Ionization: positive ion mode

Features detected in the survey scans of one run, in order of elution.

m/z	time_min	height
113.020	7.27	1.1e1
101.516	7.27	3.0e0
659.177	7.27	3.0e0
347.867	7.28	3.0e0
110.020	7.29	2.4e1
147.974	7.29	4.2e0
1494.340	7.29	3.0e0
185.986	7.30	4.1e0
112.965	7.32	1.3e1
158.006	7.34	2.0e1
195.909	7.34	3.0e0
528.166	7.35	1.5e1
226.182	7.37	1.3e1
126.966	7.37	9.1e0
111.986	7.39	2.0e1
139.992	7.39	1.4e1
184.987	7.39	1.2e1
236.945	7.39	7.1e0
153.986	7.39	4.1e0
127.962	7.39	4.1e0
140.958	7.40	5.1e0
138.972	7.42	5.2e0
110.525	7.42	5.1e0
109.025	7.42	3.0e0
169.984	7.42	1.5e1
102.086	7.42	4.1e0
101.011	7.42	4.1e0
137.993	7.43	6.9e0
154.999	7.44	2.5e1
145.939	7.44	1.4e1
117.937	7.44	8.9e0
199.988	7.44	4.1e0
111.865	7.44	2.0e0
143.962	7.45	1.4e1
208.965	7.45	3.0e0
427.138	7.45	3.0e0
599.187	7.46	5.1e0
115.969	7.48	1.5e1
112.520	7.48	7.1e0
110.019	7.49	2.7e1
147.120	7.49	2.0e1
304.885	7.49	3.2e0
112.019	7.50	3.8e1
112.959	7.50	1.5e1
139.988	7.51	1.7e1
160.971	7.51	4.1e0
201.012	7.53	6.1e0
111.518	7.54	9.1e0
125.965	7.55	3.0e0
267.077	7.56	2.7e1
362.303	7.56	2.4e1
177.129	7.56	2.3e1
426.174	7.56	1.0e1
278.230	7.57	2.6e1
383.197	7.57	5.1e0
387.178	7.58	3.2e1
145.929	7.58	8.1e0
133.107	7.59	1.0e1
167.146	7.59	9.9e0
481.324	7.59	8.1e0
111.983	7.59	1.7e1
147.117	7.60	8.6e0
184.992	7.61	1.0e1
236.944	7.61	7.1e0
171.997	7.63	1.4e1
112.968	7.63	1.1e1
143.974	7.64	6.1e0
652.237	7.64	4.1e0
296.229	7.65	1.6e1
121.116	7.65	6.1e0
250.067	7.65	4.8e0
135.121	7.66	1.7e1
137.134	7.67	2.3e1
297.109	7.67	9.5e0
602.354	7.67	6.3e0
141.089	7.67	3.0e0
268.082	7.68	1.9e1
109.104	7.68	7.3e0
215.176	7.68	6.1e0
143.965	7.69	1.3e1
112.964	7.69	9.1e0
239.067	7.70	8.1e0
140.999	7.70	7.1e0
115.967	7.71	1.7e1
112.959	7.72	1.4e1
105.068	7.73	8.1e0
112.516	7.73	7.1e0
101.066	7.73	4.1e0
111.986	7.74	2.5e1
154.995	7.74	2.2e1
100.015	7.75	7.1e0
109.025	7.76	5.1e0
145.930	7.77	1.6e1
111.525	7.77	1.5e1
143.961	7.77	1.2e1
258.902	7.79	7.1e0
169.980	7.80	2.0e1
241.890	7.80	1.3e1
130.007	7.81	6.1e0
102.017	7.81	5.1e0
